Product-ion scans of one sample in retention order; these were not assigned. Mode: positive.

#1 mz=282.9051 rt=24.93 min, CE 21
60-100%: m/z 282.9052, 86.9988, 82.9597, 56.9852

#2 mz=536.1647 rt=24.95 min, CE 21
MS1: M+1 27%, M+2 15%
60-100%: m/z 536.1655, 203.0855
25-60%: m/z 299.0626
5-25%: m/z 530.8128, 471.1638, 167.0903, 109.8859, 69.0348

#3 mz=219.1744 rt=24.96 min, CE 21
60-100%: m/z 219.1743
25-60%: m/z 203.0857
5-25%: m/z 167.1450, 51.9500

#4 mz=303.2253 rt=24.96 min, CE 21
60-100%: m/z 102.1278
25-60%: m/z 159.0051, 56.0687, 54.9064

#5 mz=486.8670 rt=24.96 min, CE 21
60-100%: m/z 203.0856
5-25%: m/z 486.8659, 481.9298, 402.7366, 266.0596, 177.8633, 139.8523, 123.8576

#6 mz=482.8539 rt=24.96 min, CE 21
60-100%: m/z 203.0849
25-60%: m/z 80.9480
5-25%: m/z 411.4299, 345.8156, 187.0925, 141.8675, 120.9925, 109.9564

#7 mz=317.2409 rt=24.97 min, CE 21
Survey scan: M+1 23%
60-100%: m/z 203.0854, 102.1277
25-60%: m/z 299.1615
5-25%: m/z 66.0569

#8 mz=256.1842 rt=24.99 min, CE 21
60-100%: m/z 256.1842
5-25%: m/z 203.0858, 194.0093
0-5%: m/z 239.1970, 236.0610, 138.0487, 95.8892, 61.8989, 59.9899

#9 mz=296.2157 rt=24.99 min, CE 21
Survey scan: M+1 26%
60-100%: m/z 296.2153
25-60%: m/z 207.1856
5-25%: m/z 125.1073, 52.0373

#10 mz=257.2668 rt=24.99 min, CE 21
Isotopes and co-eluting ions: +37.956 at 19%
60-100%: m/z 257.2669
5-25%: m/z 153.9613, 146.8340, 110.9836, 80.0651, 74.9538, 63.9400, 51.9952

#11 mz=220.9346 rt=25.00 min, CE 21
60-100%: m/z 90.9766
5-25%: m/z 107.9929

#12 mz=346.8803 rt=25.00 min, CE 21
60-100%: m/z 203.0857, 80.9479
25-60%: m/z 346.8793
5-25%: m/z 216.2543, 177.0979, 144.9742, 123.0069, 85.0328

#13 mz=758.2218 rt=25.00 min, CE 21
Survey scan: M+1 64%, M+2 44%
60-100%: m/z 758.2214
25-60%: m/z 299.0616
5-25%: m/z 503.1071, 429.0894, 415.0368, 359.0279, 355.0696, 281.0512, 239.0951, 225.0426, 221.0848, 203.0860, 149.0448
0-5%: m/z 521.7121, 403.9673, 341.0179, 283.7983, 184.0731, 171.9646, 167.0557, 125.9294, 96.9744

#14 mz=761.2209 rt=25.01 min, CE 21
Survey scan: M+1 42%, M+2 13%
60-100%: m/z 761.2193
25-60%: m/z 203.0854, 184.0732
5-25%: m/z 716.3221, 438.9572, 415.0337, 383.4570, 331.0854, 255.9282, 212.0142, 150.8499

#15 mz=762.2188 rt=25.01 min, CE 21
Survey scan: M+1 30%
60-100%: m/z 762.2184, 203.0852, 184.0731
5-25%: m/z 422.2010, 300.0630, 107.0265

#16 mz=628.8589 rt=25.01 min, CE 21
60-100%: m/z 203.0853
5-25%: m/z 556.6952, 399.9023, 369.3474, 316.0072, 291.2971, 279.2859, 146.9592, 85.9248

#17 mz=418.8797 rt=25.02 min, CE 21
60-100%: m/z 418.8801, 272.7894, 203.9432, 70.0447

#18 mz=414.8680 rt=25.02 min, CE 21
60-100%: m/z 333.1102, 196.9789, 187.1838, 182.8899, 53.9470

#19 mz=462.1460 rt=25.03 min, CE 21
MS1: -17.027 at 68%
60-100%: m/z 366.9002, 258.6865, 161.4833, 111.8156, 91.9710, 75.8033, 69.7380, 59.3522, 58.5852, 52.3433

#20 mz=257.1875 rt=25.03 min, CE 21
60-100%: m/z 257.1876
5-25%: m/z 231.7382, 143.9610, 64.9034

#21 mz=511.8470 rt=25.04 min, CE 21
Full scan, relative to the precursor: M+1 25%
60-100%: m/z 470.2868, 361.7937, 270.1172, 86.8986, 86.0583, 86.0552

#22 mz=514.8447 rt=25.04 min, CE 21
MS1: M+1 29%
60-100%: m/z 472.7944, 382.2652, 307.2677
25-60%: m/z 142.8394

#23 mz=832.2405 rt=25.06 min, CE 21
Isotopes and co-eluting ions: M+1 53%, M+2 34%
60-100%: m/z 832.2401
25-60%: m/z 355.0696
5-25%: m/z 784.3586, 543.3992, 429.0896, 415.0383, 370.3165, 341.0172, 299.0621, 281.0515, 248.8248, 221.0846
0-5%: m/z 605.0676, 418.2200

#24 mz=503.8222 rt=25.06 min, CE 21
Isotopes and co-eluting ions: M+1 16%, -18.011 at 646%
60-100%: m/z 237.1911, 113.1542, 65.9972, 53.9262

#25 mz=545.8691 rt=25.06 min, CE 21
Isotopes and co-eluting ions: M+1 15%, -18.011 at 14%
60-100%: m/z 513.9298, 482.2375, 423.4549, 347.9932, 94.0025

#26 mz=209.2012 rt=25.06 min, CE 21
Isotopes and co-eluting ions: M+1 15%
60-100%: m/z 209.2011
5-25%: m/z 203.0851
0-5%: m/z 149.0229, 106.9754

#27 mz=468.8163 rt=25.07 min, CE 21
60-100%: m/z 282.7356, 208.0402, 173.9056, 79.9250, 61.0064

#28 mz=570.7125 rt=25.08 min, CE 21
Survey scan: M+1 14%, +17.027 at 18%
60-100%: m/z 463.8268, 429.4236, 205.3321, 145.5941, 128.7245, 128.3444, 103.8915, 82.8030, 75.5924, 70.2166

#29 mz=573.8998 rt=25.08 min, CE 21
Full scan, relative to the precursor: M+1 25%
60-100%: m/z 412.7857, 381.3731, 370.4622, 243.6402, 167.3069, 131.8520, 123.7278, 119.2182, 108.2439, 85.5009, 75.8659, 69.7507

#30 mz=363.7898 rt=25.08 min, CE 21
60-100%: m/z 319.9023, 198.0395, 192.2160, 71.9458, 50.0575

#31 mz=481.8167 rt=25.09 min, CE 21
60-100%: m/z 417.4032, 152.9506, 121.1042, 61.0573, 58.9556

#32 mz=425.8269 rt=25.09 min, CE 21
60-100%: m/z 329.6397, 173.6895, 169.6355, 163.0551, 102.1811, 86.9631, 58.7019, 57.4718, 55.2051, 50.7848

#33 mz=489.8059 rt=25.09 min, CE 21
60-100%: m/z 181.7746, 178.0724, 150.6177, 134.3910, 132.8147, 128.5164, 126.3701, 110.3191, 87.8437, 84.7905, 65.6251, 64.9539, 59.2723

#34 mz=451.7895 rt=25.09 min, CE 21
60-100%: m/z 298.4844, 255.4788, 174.4993, 135.7697, 129.7535, 108.2877, 107.6363, 97.0652, 94.6294, 64.5373, 64.5252, 60.0810, 59.2127

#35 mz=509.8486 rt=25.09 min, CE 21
60-100%: m/z 393.9771, 203.0850
25-60%: m/z 329.7633, 320.6847, 273.1770, 222.8548, 157.0870, 146.0128, 136.9604, 87.9701, 57.0357

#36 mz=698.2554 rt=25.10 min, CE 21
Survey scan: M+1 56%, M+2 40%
60-100%: m/z 698.2519
25-60%: m/z 369.1216, 295.1041, 221.0844
5-25%: m/z 439.0450, 389.4276, 373.6841, 345.3939, 239.0950

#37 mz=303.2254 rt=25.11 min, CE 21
60-100%: m/z 102.1277
25-60%: m/z 240.6922, 122.5830, 104.8619, 85.5572, 83.3249, 68.7388, 63.0835, 56.1811, 50.1361

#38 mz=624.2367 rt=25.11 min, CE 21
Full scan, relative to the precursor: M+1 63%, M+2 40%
60-100%: m/z 624.2352
25-60%: m/z 589.5948, 412.8439, 407.4520, 295.1031, 81.0821

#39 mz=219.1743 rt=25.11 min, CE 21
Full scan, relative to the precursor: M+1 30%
60-100%: m/z 219.1742
5-25%: m/z 112.0873, 77.9559

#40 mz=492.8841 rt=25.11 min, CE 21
60-100%: m/z 102.1277
25-60%: m/z 158.9641
5-25%: m/z 492.8832, 480.1691, 366.0873, 356.9094, 354.9430, 325.1215, 313.7471, 298.0531, 231.7831, 108.9934, 90.0381, 53.0278

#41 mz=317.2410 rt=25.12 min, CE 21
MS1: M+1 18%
60-100%: m/z 102.1278
25-60%: m/z 299.1619, 187.6911, 142.4483, 129.6062, 110.3444, 101.1926, 89.1381, 79.6134, 72.4098
5-25%: m/z 162.4420, 107.5060

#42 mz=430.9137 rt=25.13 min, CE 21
60-100%: m/z 203.0852
25-60%: m/z 158.9644
5-25%: m/z 423.3770, 417.6929, 286.0382, 258.1302, 221.1546, 188.0267, 179.0595, 98.9844, 84.8933, 54.9419

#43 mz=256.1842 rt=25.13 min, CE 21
60-100%: m/z 256.1840
5-25%: m/z 203.0850, 194.0091
0-5%: m/z 167.9559, 147.9368, 139.0141, 100.0330, 55.9520

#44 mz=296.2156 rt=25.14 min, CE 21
60-100%: m/z 296.2151
25-60%: m/z 207.1852, 203.0850
5-25%: m/z 125.1073, 123.1000, 90.9768, 83.8775

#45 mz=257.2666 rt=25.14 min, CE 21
60-100%: m/z 257.2668
5-25%: m/z 245.2648

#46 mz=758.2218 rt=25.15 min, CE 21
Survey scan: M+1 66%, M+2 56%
60-100%: m/z 758.2218
25-60%: m/z 299.0621
5-25%: m/z 503.1074, 429.0889, 415.0368, 359.0285, 355.0698, 341.0175, 281.0512, 239.0951, 225.0427, 221.0844, 149.0450
0-5%: m/z 545.9219, 464.4533, 344.9742, 313.3375, 290.2013, 193.1778, 186.9891, 167.0561, 90.8619

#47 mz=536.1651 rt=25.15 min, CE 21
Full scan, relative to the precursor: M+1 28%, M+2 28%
60-100%: m/z 203.0850
25-60%: m/z 536.1645, 415.0363, 299.0618
5-25%: m/z 331.1799, 260.0870, 176.8855

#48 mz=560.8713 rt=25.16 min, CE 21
60-100%: m/z 424.8971, 158.9640
25-60%: m/z 466.0841, 354.8093, 288.9214, 160.0585, 128.0798, 61.0728

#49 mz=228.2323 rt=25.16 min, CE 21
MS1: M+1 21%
60-100%: m/z 228.2320
5-25%: m/z 172.2086, 113.9244

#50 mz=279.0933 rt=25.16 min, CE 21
60-100%: m/z 279.0931, 203.0853, 149.0232
25-60%: m/z 80.9480
5-25%: m/z 251.0711, 167.0337, 135.0216

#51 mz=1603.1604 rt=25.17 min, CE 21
60-100%: m/z 203.0856
5-25%: m/z 1484.2229, 929.9713, 646.0921, 227.1650

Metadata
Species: Homo sapiens; human cytomegalovirus
Instrument: Thermo Orbitrap Exploris 240
Study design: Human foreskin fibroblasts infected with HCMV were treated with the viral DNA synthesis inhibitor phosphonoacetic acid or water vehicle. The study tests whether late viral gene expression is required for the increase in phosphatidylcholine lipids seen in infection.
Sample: treatment: HCMV infection with phosphonoacetic acid; material: cultured primary fibroblast cells; method: positive mode, reversed phase C18; strain: primary human foreskin fibroblasts (HFF); dose: 100 ug/mL; time: 72 hours post infection
Dataset: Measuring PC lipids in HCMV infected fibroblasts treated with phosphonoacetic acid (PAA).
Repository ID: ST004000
